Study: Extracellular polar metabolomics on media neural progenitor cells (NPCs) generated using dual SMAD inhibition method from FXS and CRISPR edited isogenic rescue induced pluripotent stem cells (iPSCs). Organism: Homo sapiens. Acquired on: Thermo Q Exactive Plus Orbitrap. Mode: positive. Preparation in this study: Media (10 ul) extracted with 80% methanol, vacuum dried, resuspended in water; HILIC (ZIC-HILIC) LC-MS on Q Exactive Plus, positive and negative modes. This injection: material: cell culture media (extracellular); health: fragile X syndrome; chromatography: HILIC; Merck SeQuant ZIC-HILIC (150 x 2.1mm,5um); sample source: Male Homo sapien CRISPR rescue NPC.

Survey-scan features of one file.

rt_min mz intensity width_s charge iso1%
4.26 222.116 6.5e6 20 1 9
4.26 244.097 7.6e5 20 1 13
4.26 276.195 7.4e5 164 1 22
4.31 105.102 3.4e6 37 - -
4.38 104.107 3.2e6 16 1 6
4.38 127.123 2.7e6 29 1 8
4.38 247.166 6.0e5 137 - -
4.40 124.087 4.5e6 52 - -
4.40 125.071 2.9e6 133 - -
4.40 126.055 2.3e6 151 - -
4.40 159.149 1.3e6 10 1 10
4.40 138.102 1.1e6 36 - -
4.40 97.076 6.6e5 146 - -
4.47 136.062 1.1e7 63 1 6
4.52 220.118 2.4e7 14 1 10
4.52 104.107 3.3e6 24 - -
4.52 242.099 2.2e6 14 1 10
4.54 202.107 1.7e6 21 - -
4.54 111.092 1.0e6 80 - -
4.57 189.123 3.6e6 39 1 9
4.57 310.248 1.3e6 26 1 18
4.59 72.081 1.0e6 47 - -
4.62 124.087 4.5e6 20 - -
4.62 210.133 2.6e6 17 1 8
4.62 115.087 1.1e6 87 1 5
4.62 245.095 8.6e5 20 1 13
4.64 105.102 3.7e6 14 - -
4.64 166.072 7.1e5 20 - -
4.66 114.066 1.2e7 16 1 4
4.76 127.123 2.7e6 6 - -
4.76 104.071 1.6e6 33 1 9
4.76 180.138 5.7e5 51 - -
4.78 277.113 2.5e6 44 - -
4.78 131.049 7.9e5 6 - -
4.78 91.054 7.4e5 7 - -
4.81 103.054 5.7e6 7 1 14
4.81 72.081 1.3e6 17 - -
4.85 166.086 1.2e8 11 1 10
4.85 120.081 1.1e8 11 1 9
4.85 118.065 3.6e6 11 1 9
4.85 250.051 2.7e6 41 - -
4.85 234.077 2.4e6 21 1 7
4.85 144.081 2.0e6 13 1 12
4.85 149.060 1.4e6 13 1 9
4.85 131.049 1.2e6 9 1 12
4.85 190.086 1.1e6 13 - -
4.85 91.055 7.7e5 6 - -
4.85 278.117 5.9e5 40 - -
4.88 104.118 1.2e6 21 - -
4.88 214.091 7.9e5 47 - -
4.88 107.049 7.8e5 13 1 10
4.88 210.050 6.2e5 20 - -
4.95 294.154 8.1e5 31 1 18
4.97 88.076 8.2e6 7 1 5
4.97 141.102 1.0e6 130 - -
5.00 105.102 4.7e6 21 - -
5.00 100.112 5.6e5 151 - -
5.02 118.086 2.1e7 150 1 5
5.02 104.107 2.6e6 19 - -
5.02 139.098 8.7e5 13 - -
5.05 136.062 7.4e6 44 - -
5.05 124.087 4.0e6 20 - -
5.05 113.107 3.6e6 103 1 7
5.05 166.097 6.0e5 36 - -
5.07 74.097 5.3e6 19 - -
5.09 137.046 1.5e6 17 1 5
5.12 105.102 5.0e6 20 - -
5.12 112.051 1.1e6 17 - -
5.14 144.982 1.4e6 7 - -
5.14 123.040 7.8e5 117 - -
5.16 74.097 5.7e6 18 1 6
5.16 86.097 3.2e6 4 - -
5.16 72.081 1.7e6 20 1 5
5.16 95.061 1.0e6 178 - -
5.16 87.092 8.6e5 43 - -
5.19 88.076 6.7e6 14 - -
5.19 124.087 3.7e6 10 - -
5.19 104.118 1.4e6 24 - -
5.19 140.118 1.3e6 99 - -
5.19 129.102 8.8e5 138 - -
5.24 104.071 1.6e6 6 - -
5.24 115.123 5.5e5 76 - -
5.28 194.102 1.9e6 163 - -
5.28 127.087 1.1e6 131 - -
5.31 86.097 3.4e7 6 1 6
5.31 171.113 3.7e6 103 - -
5.31 138.102 1.6e6 59 - -
5.31 104.071 1.6e6 10 - -
5.31 115.087 8.8e5 11 - -
5.31 126.103 8.2e5 44 - -
5.31 139.123 7.5e5 73 - -
5.33 132.102 8.1e7 13 1 7
5.33 212.095 1.7e7 47 1 8
5.33 224.128 1.4e6 107 - -
5.33 156.042 1.1e6 67 - -
5.33 194.117 1.0e6 136 - -
5.33 194.084 9.0e5 14 1 12
5.33 144.102 7.7e5 18 - -
5.35 342.216 1.1e6 9 - -
5.35 327.206 6.2e5 11 - -
5.38 343.200 4.1e6 10 1 13
5.40 133.105 3.5e6 8 1 4
5.40 360.179 2.8e6 13 1 12
5.40 125.071 1.7e6 8 - -
5.43 277.061 1.6e7 7 1 8
5.45 515.160 3.5e6 7 1 21
5.45 88.076 2.4e6 11 - -
5.45 285.167 5.6e5 11 - -
5.45 297.158 5.4e5 13 - -
5.47 753.257 1.1e6 7 1 42
5.50 204.123 1.6e6 17 - -
5.52 450.193 1.9e6 16 - -
5.52 242.098 9.3e5 21 - -
5.57 239.089 5.7e6 21 - -
5.57 239.082 3.2e6 18 - -
5.57 239.133 3.0e6 10 - -
5.57 371.203 7.1e5 28 - -
5.59 239.129 3.8e6 11 - -
5.59 239.066 2.7e6 17 - -
5.59 239.078 2.2e6 14 - -
5.59 953.902 1.9e6 17 - -
5.59 477.148 9.0e5 11 - -
5.59 312.194 7.3e5 32 - -
5.61 239.118 1.5e7 24 1 6
5.61 240.104 1.1e7 24 - -
5.61 239.086 3.4e6 23 - -
5.61 477.240 3.4e6 18 - -
5.61 99.091 2.1e6 18 - -
5.61 79.478 1.4e6 10 - -
5.61 481.205 1.0e6 17 - -
5.61 477.138 8.3e5 10 - -
5.61 607.238 6.5e5 24 - -
5.64 119.300 1.3e6 17 - -
5.64 481.195 1.2e6 13 - -
5.64 106.086 7.2e5 23 - -
5.66 239.106 2.1e9 21 1 8
5.66 477.204 6.8e8 17 1 19
5.66 715.302 4.7e7 14 1 27
5.66 86.097 1.5e7 13 - -
5.66 953.400 1.2e7 13 1 49
5.66 370.200 5.8e6 18 - -
5.66 152.037 1.7e6 20 - -
5.66 221.095 1.4e6 18 - -
5.66 954.900 1.1e6 14 - -
5.66 81.976 6.7e5 18 - -
5.66 237.091 6.4e5 13 - -
5.68 118.086 1.1e7 17 - -
5.71 88.076 1.7e6 14 - -
5.71 242.113 1.3e6 18 - -
5.73 239.055 9.5e5 11 - -
5.73 239.152 7.2e5 11 - -
5.75 86.097 1.4e7 11 - -
5.80 388.156 2.4e6 13 1 18
5.80 239.158 6.5e5 10 - -
5.82 443.195 1.8e6 16 1 22
5.85 150.058 1.4e7 14 1 7
5.85 133.032 5.7e6 14 1 9
5.85 205.097 4.6e6 17 1 12
5.85 104.053 1.6e6 14 - -
5.87 188.070 7.6e6 14 1 12
5.87 284.163 5.5e6 37 1 14
5.90 130.159 1.1e7 18 1 8
5.90 119.090 1.4e6 28 - -
5.90 436.123 1.1e6 11 1 16
5.90 297.158 7.8e5 24 - -
5.92 277.061 1.3e7 18 1 8
5.92 198.025 5.5e6 13 1 5
5.92 737.284 3.8e6 16 1 30
5.92 515.160 3.2e6 17 1 19
5.92 124.087 2.7e6 14 - -
5.92 125.071 2.0e6 10 - -
5.92 975.383 9.5e5 14 1 44
5.94 343.200 5.6e6 17 1 13
5.94 499.186 5.3e6 18 1 19
5.94 360.179 3.7e6 17 1 14
5.94 327.205 1.1e6 16 - -
5.94 123.040 1.0e6 10 - -
5.94 753.254 8.0e5 16 - -
5.94 262.091 6.8e5 30 - -
5.94 354.078 5.7e5 14 - -
5.97 342.216 1.8e6 14 1 12
5.99 72.081 1.3e6 14 - -
5.99 126.103 5.8e5 10 - -
6.01 139.050 4.0e6 13 1 7
6.01 114.091 2.8e6 21 - -
6.04 261.087 7.6e6 27 - -
6.04 74.097 6.6e6 14 - -
6.04 88.076 6.0e6 11 - -
6.04 104.071 1.5e6 16 - -
6.06 144.982 1.0e6 16 - -
6.06 112.051 6.1e5 14 - -
6.08 105.102 5.7e6 11 - -
6.08 127.087 1.4e6 14 - -
6.08 141.102 1.0e6 16 - -
6.11 131.118 4.3e6 73 - -
6.11 125.071 2.6e6 27 - -
6.11 115.123 1.0e6 97 - -
6.11 170.081 8.4e5 101 - -
6.13 104.071 1.4e6 7 - -
6.18 72.081 1.6e6 11 - -
6.23 282.119 5.6e5 16 - -
6.28 136.062 6.4e6 19 - -
6.28 147.113 2.8e6 79 - -
6.28 95.061 1.2e6 57 - -
6.28 111.092 1.1e6 46 - -
6.30 72.081 6.8e6 6 - -
6.30 124.087 3.3e6 37 1 7
6.30 126.055 1.4e6 34 - -
6.30 144.982 1.2e6 6 - -
6.30 152.057 5.8e5 14 - -
6.40 121.032 1.1e7 13 1 5
6.40 105.102 6.9e6 19 - -
6.40 73.085 1.4e6 6 - -
6.40 109.076 5.4e5 91 - -
6.42 88.076 7.9e6 24 - -
6.42 129.102 3.1e6 14 1 8
6.42 104.118 2.3e6 34 - -
6.42 104.071 1.7e6 21 - -
6.42 115.087 1.1e6 36 - -
6.42 194.084 5.5e5 30 - -
6.44 118.086 8.1e7 17 1 5
6.44 72.081 3.6e7 6 1 5
6.44 168.069 1.0e6 58 - -
6.44 154.134 7.5e5 84 1 12
6.47 159.113 6.3e5 50 - -
6.49 127.087 1.6e6 29 1 8
6.49 141.102 1.4e6 24 - -
6.49 100.112 6.6e5 97 - -
6.49 118.082 5.9e5 11 - -
6.51 122.081 8.9e6 49 1 5
6.54 88.076 7.7e6 11 1 6
6.56 70.066 3.8e6 4 - -
6.56 90.092 2.3e6 21 - -
6.59 171.113 4.5e6 69 1 10
6.61 113.107 7.1e6 37 1 6
6.66 138.102 4.3e6 79 1 9
6.66 136.076 3.1e6 6 - -
6.66 127.123 1.2e6 77 - -
6.68 90.092 4.8e6 14 1 5
6.68 156.042 2.1e6 29 1 6
6.68 354.169 8.4e5 17 1 15
6.70 116.071 3.1e8 10 1 0
6.70 70.066 2.1e7 9 1 7
6.70 117.074 1.8e7 14 1 3
6.73 157.097 7.7e5 23 - -
6.75 116.067 1.5e6 7 - -
6.78 70.066 1.8e7 11 - -
6.78 234.077 3.4e6 19 1 8
6.78 116.067 2.2e6 17 - -
6.80 182.081 2.4e7 14 1 10
6.80 136.076 8.6e6 14 1 9
6.80 165.054 7.4e6 16 1 11
6.80 123.044 3.3e6 16 1 7
6.80 147.044 2.0e6 14 1 12
6.80 91.055 1.2e6 13 1 9
6.80 95.049 6.9e5 14 - -
6.82 250.051 3.7e6 29 - -
6.82 104.118 2.9e6 29 - -
6.82 119.049 1.9e6 16 1 9
6.82 125.071 1.7e6 10 - -
6.82 146.117 1.6e6 7 - -
6.82 104.071 1.5e6 17 - -
6.82 180.078 6.6e5 19 - -
6.82 128.071 6.3e5 21 - -
6.85 117.068 6.7e5 9 - -
6.85 118.065 5.8e5 17 - -
6.87 88.076 8.1e6 14 - -
6.87 87.092 1.8e6 69 - -
6.89 95.061 1.1e6 39 - -
6.92 74.097 7.3e6 57 - -
6.92 141.102 1.3e6 27 - -
6.92 139.123 9.6e5 107 - -
6.92 118.123 8.9e5 17 - -
6.97 122.081 2.5e7 19 1 4
6.97 136.062 6.1e6 36 - -
6.97 104.071 2.6e6 14 - -
6.97 144.982 1.1e6 41 - -
6.97 102.128 8.5e5 16 - -
6.97 112.087 5.6e5 96 - -
6.99 104.107 2.4e6 20 - -
6.99 224.128 2.3e6 104 1 14
6.99 126.103 1.6e6 63 1 7
6.99 194.117 1.6e6 101 - -
6.99 115.087 1.4e6 57 1 7
6.99 229.154 6.0e5 13 - -
6.99 166.097 5.4e5 80 - -
7.04 128.118 5.4e5 71 - -
7.06 178.122 8.1e6 121 1 12
7.06 74.097 7.5e6 10 - -
7.06 146.117 3.1e6 17 1 9
7.06 102.092 8.8e5 21 - -
7.09 162.112 2.6e8 16 1 8
7.09 203.175 9.6e5 67 1 14
7.13 162.105 1.6e6 13 - -
7.13 145.133 1.0e6 103 - -
7.13 162.121 6.1e5 17 - -
7.16 88.076 9.0e6 27 - -
7.16 105.102 8.2e6 27 - -
7.16 74.097 7.4e6 7 - -
7.16 123.040 1.8e6 84 1 13
7.16 104.071 1.7e6 49 - -
7.16 162.107 1.5e6 14 - -
7.16 163.109 9.1e5 13 - -
7.16 164.067 5.6e5 43 - -
7.18 125.071 1.7e6 14 - -
7.18 126.103 1.3e6 11 - -
7.18 111.092 1.3e6 56 - -
7.18 160.133 6.9e5 14 - -
7.20 147.113 1.5e6 9 - -
7.28 74.097 7.3e6 20 - -
7.28 166.053 1.4e6 13 1 6
7.28 126.103 1.0e6 20 - -
7.28 161.165 9.7e5 31 1 9
7.30 114.091 2.5e6 60 - -
7.32 126.055 1.4e6 160 - -
7.35 119.090 1.2e6 6 - -
7.35 276.195 7.2e5 47 1 18
7.37 123.055 5.2e6 250 - -
7.37 255.101 2.3e6 9 1 9
7.40 136.062 8.5e6 31 - -
7.40 119.090 1.3e6 10 - -
7.44 158.154 5.5e5 21 - -
7.49 267.137 3.8e6 13 1 10
7.61 338.049 1.0e6 11 - -
7.61 444.056 7.1e5 11 - -
7.61 499.056 7.0e5 13 - -
7.61 497.059 6.1e5 10 - -
7.61 501.053 5.8e5 11 - -
7.61 177.043 5.5e5 11 - -
7.63 713.066 1.1e6 11 1 10
7.63 711.069 1.0e6 11 1 8
7.63 340.047 8.8e5 11 - -
7.63 446.053 8.7e5 11 - -
7.63 179.040 5.8e5 10 - -
7.63 448.050 5.6e5 11 - -
7.68 102.055 7.1e5 4 - -
7.71 212.095 3.6e7 29 1 7
7.71 195.080 2.7e6 13 1 5
7.71 110.071 2.1e6 4 - -
7.73 136.062 6.7e6 20 - -
7.75 194.102 2.9e6 79 1 7
7.75 125.071 1.3e6 14 - -
7.75 132.077 5.5e5 4 - -
7.78 277.061 5.6e5 11 - -
7.80 140.118 3.4e6 26 1 9
7.80 217.061 3.0e6 9 1 8
7.80 124.087 2.3e6 30 - -
7.80 72.081 2.1e6 17 - -
7.80 213.123 1.6e6 21 1 13
7.80 126.103 1.5e6 28 - -
7.80 111.075 1.5e6 4 - -
7.80 231.134 1.2e6 24 1 10
7.80 233.035 6.7e5 9 - -
7.82 120.066 2.8e7 14 1 4
7.82 105.102 9.1e6 13 - -
7.82 74.061 7.0e6 11 1 3
7.82 102.055 6.7e6 13 1 5
7.82 106.086 4.0e6 11 1 7
7.82 195.113 1.9e6 21 1 13
7.82 141.102 1.3e6 31 - -
7.82 152.118 1.3e6 26 1 9
7.82 203.175 1.3e6 28 1 11
7.82 212.139 1.1e6 24 1 14
7.82 230.150 1.1e6 23 1 14
7.82 177.102 8.8e5 21 - -
7.82 115.087 8.3e5 24 - -
7.82 384.089 5.6e5 17 - -
7.82 213.090 5.4e5 13 - -
7.82 151.086 5.4e5 13 - -
7.82 250.093 5.3e5 28 - -
7.85 178.058 2.0e6 21 - -
7.85 101.108 1.2e6 14 - -
7.85 156.069 1.0e6 9 - -
7.85 252.144 7.9e5 53 - -
7.87 111.055 7.7e6 14 - -
7.87 83.061 2.8e6 6 1 6
7.87 157.074 1.6e6 18 1 12
7.90 156.077 1.4e8 17 1 7
7.90 110.071 4.6e7 17 1 5
7.90 95.061 2.7e6 20 1 5
7.92 93.045 1.6e6 17 - -
7.94 112.087 1.5e6 16 - -
7.94 202.097 9.3e5 18 - -
7.94 190.097 5.5e5 17 - -
7.97 132.077 4.9e7 13 1 4
7.97 105.102 1.0e7 14 - -
7.97 258.110 3.3e6 11 1 9
7.97 83.061 2.6e6 4 - -
7.97 220.108 1.9e6 16 1 11
7.97 114.066 1.2e6 14 - -
7.97 166.097 1.1e6 21 1 11
7.97 156.082 9.7e5 18 - -
7.97 238.118 8.9e5 17 1 15
7.99 88.076 1.1e7 24 - -
7.99 281.029 8.6e5 10 - -
7.99 144.113 7.4e5 27 - -
8.01 90.055 1.0e7 11 1 4
8.01 203.052 2.7e6 13 1 7
8.01 83.061 2.2e6 13 - -
8.01 309.129 1.6e6 21 1 14
